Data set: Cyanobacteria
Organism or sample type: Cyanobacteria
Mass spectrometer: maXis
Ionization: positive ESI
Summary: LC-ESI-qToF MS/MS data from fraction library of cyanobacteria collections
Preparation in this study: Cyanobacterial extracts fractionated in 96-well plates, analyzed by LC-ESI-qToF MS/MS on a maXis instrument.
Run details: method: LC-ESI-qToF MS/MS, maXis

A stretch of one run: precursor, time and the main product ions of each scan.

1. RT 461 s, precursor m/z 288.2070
high (>25%) at m/z 286.309.
mid (5-25%) at m/z 107.072,166.059,195.031,202.894,217.097,217.120,241.068,245.127,247.156,248.874,284.268,288.210.
low (<5%) at m/z 163.904,285.182.

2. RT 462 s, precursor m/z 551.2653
high (>25%) at m/z 533.250,551.264.
mid (5-25%) at m/z 232.110,241.068,287.104,291.196,297.136,326.204,332.699,349.173,363.236,374.224,375.238,375.739,387.241,390.192,461.277,462.255,464.237,518.232,523.268,534.272.

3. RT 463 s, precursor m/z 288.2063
high (>25%) at m/z 286.310.
mid (5-25%) at m/z 120.092,185.001,193.120,211.202,216.098,217.194,223.094,239.103,247.075,265.884,271.126.
low (<5%) at m/z 111.077,140.110,197.043,214.095,256.154,268.296,286.188,288.209.

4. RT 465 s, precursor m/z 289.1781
high (>25%) at m/z 287.160,287.315,289.178.
mid (5-25%) at m/z 88.026,108.094,119.080,127.072,131.091,133.055,137.053,144.155,158.121,186.037,187.113,221.900,249.186,269.084,286.063,286.312,287.119,287.198,287.231.

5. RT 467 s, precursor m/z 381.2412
high (>25%) at m/z 381.241.
mid (5-25%) at m/z 249.153,284.163,293.176,294.186,311.192,379.231,379.279.
low (<5%) at m/z 137.069,143.088,193.121,204.198,242.114,249.044,249.085,253.128,259.148,265.142,311.706,333.236,339.142,359.204.

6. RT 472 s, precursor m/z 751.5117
high (>25%) at m/z 375.252,399.253,400.256.
mid (5-25%) at m/z 193.084,206.126,233.111,247.129,248.174,273.144,289.180,329.208,353.203,357.236,376.258,377.260,381.239.
low (<5%) at m/z 194.087,223.131,234.123,313.181,314.181,382.251.

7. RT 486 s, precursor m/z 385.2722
high (>25%) at m/z 385.269.
mid (5-25%) at m/z 97.971,117.067,155.103,161.130,180.147,209.861,212.145,215.095,244.136,245.048,245.154,272.069,273.064,276.277,297.997,300.838,303.127,309.134,367.334,383.253,383.316.

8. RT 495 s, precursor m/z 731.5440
high (>25%) at m/z 377.267.
mid (5-25%) at m/z 248.174,249.146,289.177,359.256,378.269.
low (<5%) at m/z 237.146.

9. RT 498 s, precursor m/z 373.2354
high (>25%) at m/z 249.146,279.228,289.177,359.262.
mid (5-25%) at m/z 46.010,97.985,124.053,133.104,142.096,159.111,201.163,206.126,238.119,247.118,248.139,248.174,277.214,280.692,286.113,311.187,329.198,329.786.

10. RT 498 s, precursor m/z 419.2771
high (>25%) at m/z 419.279.
mid (5-25%) at m/z 171.140,205.225,240.206,247.118,249.949,259.210,261.074,262.010,277.116,277.219,293.180,294.183,311.186,329.204,330.155,333.175,336.270,337.273,339.182,378.296,417.233.

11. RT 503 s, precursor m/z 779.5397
high (>25%) at m/z 233.114,401.266,402.271.
mid (5-25%) at m/z 232.145,234.115,273.146,275.151,313.182,317.137,373.250,383.252,385.270,399.693,404.326,417.242,426.160,429.164,429.247,453.188,777.497,777.549,779.529.

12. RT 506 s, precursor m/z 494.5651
high (>25%) at m/z 494.567.
mid (5-25%) at m/z 288.925.
low (<5%) at m/z 93.002,226.955,227.002,250.157,270.320,290.073,376.403,385.227,395.173,401.334,409.819,413.352,417.440,427.011,429.276,431.374,438.684,453.654,459.160,492.297.

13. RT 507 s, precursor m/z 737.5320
high (>25%) at m/z 359.254.
mid (5-25%) at m/z 317.204,355.218,360.259,383.254,385.268,386.271,399.209,401.270.
low (<5%) at m/z 121.100,173.135,192.112,249.150,267.223,308.153,313.388,356.241,357.231,359.189,362.944,377.290,735.524.

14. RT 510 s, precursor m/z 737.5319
high (>25%) at m/z 359.257,360.259,401.264.
mid (5-25%) at m/z 191.107,195.109,303.191,319.040,319.218,319.264,337.242,342.721,351.274,355.157,356.910,363.267,371.185,383.256,385.283,387.287,603.491,733.446,735.477.

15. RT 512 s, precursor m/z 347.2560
high (>25%) at m/z 285.220,345.278,347.255.
mid (5-25%) at m/z 121.962,144.893,145.099,151.047,194.118,197.972,201.042,201.169,203.184,251.206,267.210,293.732,298.328,302.294,302.883,303.225,308.132,309.930,319.036.

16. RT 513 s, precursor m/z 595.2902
high (>25%) at m/z 533.256,593.274.
mid (5-25%) at m/z 446.200,460.226,505.222,534.256,547.270,595.290.
low (<5%) at m/z 226.954,244.096,320.966,323.997,381.152,390.098,426.863,461.227,462.087,539.881,558.373,565.278,566.271,592.240.

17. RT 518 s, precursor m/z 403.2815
high (>25%) at m/z 193.083,215.141,234.160,274.190,315.192,401.264,403.279.
mid (5-25%) at m/z 135.077,175.110,192.110,223.128,233.119,233.152,249.140,276.203,291.192,303.185,357.239,359.225,361.237,385.271,386.275.

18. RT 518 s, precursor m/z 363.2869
high (>25%) at m/z 363.286.
mid (5-25%) at m/z 158.964,173.131,199.144,226.950,285.220,303.231,304.238,321.239,345.273,361.269.
low (<5%) at m/z 91.058,99.077,141.092,149.142,161.132,179.110,199.121,249.182,267.236,302.223,346.286.

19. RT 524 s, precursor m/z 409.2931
high (>25%) at m/z 249.146,361.270.
mid (5-25%) at m/z 208.144,250.151,255.156,362.277,363.287,409.292.

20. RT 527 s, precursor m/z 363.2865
high (>25%) at m/z 363.288.
mid (5-25%) at m/z 361.271.
low (<5%) at m/z 119.089,147.120,151.111,191.190,225.082,227.147,229.072,239.138,265.178,275.180,277.180,302.232,303.232,313.205,313.256,313.752,324.239,333.259,335.189,353.199.

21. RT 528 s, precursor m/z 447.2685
high (>25%) at m/z 379.280,401.263.
mid (5-25%) at m/z 90.998,177.123,208.142,237.147,257.240,277.176,303.739,311.208,361.276,378.942,380.286,402.270,403.275.
low (<5%) at m/z 135.052,167.072,187.160,207.136,267.191,336.333,337.294.

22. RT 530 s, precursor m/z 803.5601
high (>25%) at m/z 249.145,379.280,401.264.
mid (5-25%) at m/z 250.151,251.156,380.286,402.269,447.267,448.271.
low (<5%) at m/z 303.118,341.203,361.266,381.280,382.279.

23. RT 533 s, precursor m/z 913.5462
high (>25%) at m/z 557.247,558.255.
mid (5-25%) at m/z 225.075,229.076,279.037,297.053,321.204,362.258,369.177,379.284,393.169,467.152,517.050,518.268,535.269,540.245,553.250,554.263,559.255,618.202,651.366,911.598.

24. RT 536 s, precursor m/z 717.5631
high (>25%) at m/z 361.271,362.274.
mid (5-25%) at m/z 249.146,363.278,379.283,380.285.
low (<5%) at m/z 319.228,377.240.

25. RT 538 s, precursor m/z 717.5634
high (>25%) at m/z 361.271,362.273.
mid (5-25%) at m/z 363.281,379.281.
low (<5%) at m/z 249.147.

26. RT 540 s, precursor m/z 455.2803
high (>25%) at m/z 345.276,425.270,455.281.
mid (5-25%) at m/z 156.061,164.154,165.094,207.987,249.157,282.905,286.030,302.208,334.984,346.277,368.391,379.279,380.289,407.257,410.348,425.309,426.271,427.273,452.533.

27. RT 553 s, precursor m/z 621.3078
high (>25%) at m/z 535.269,536.271,621.308.
mid (5-25%) at m/z 280.263,489.265,490.262,506.227,507.230,517.264,533.244,534.261,535.368,537.277,560.402,602.582,618.415,619.443.
low (<5%) at m/z 281.303,332.972,363.445,447.238,535.000.

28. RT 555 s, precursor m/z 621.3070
high (>25%) at m/z 535.271,621.306.
mid (5-25%) at m/z 536.272,537.274.
low (<5%) at m/z 447.222,462.242,489.262,490.269,506.228,507.234,517.260,533.256.

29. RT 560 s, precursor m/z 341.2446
high (>25%) at m/z 341.246.
mid (5-25%) at m/z 92.080,134.999,176.983,184.893,204.950,227.216,240.228,245.161,281.247,294.193,296.732,300.139,301.212,303.937,305.201,307.239,339.146,339.198,339.234,339.290.

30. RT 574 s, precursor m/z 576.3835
high (>25%) at m/z 576.385.
mid (5-25%) at m/z 133.090,191.110,226.947,239.051,247.141,249.154,277.176,281.123,347.180,382.829,389.293,434.377,442.873,503.787,540.332,544.135,573.396,573.909,574.016,574.403.
low (<5%) at m/z 200.867.
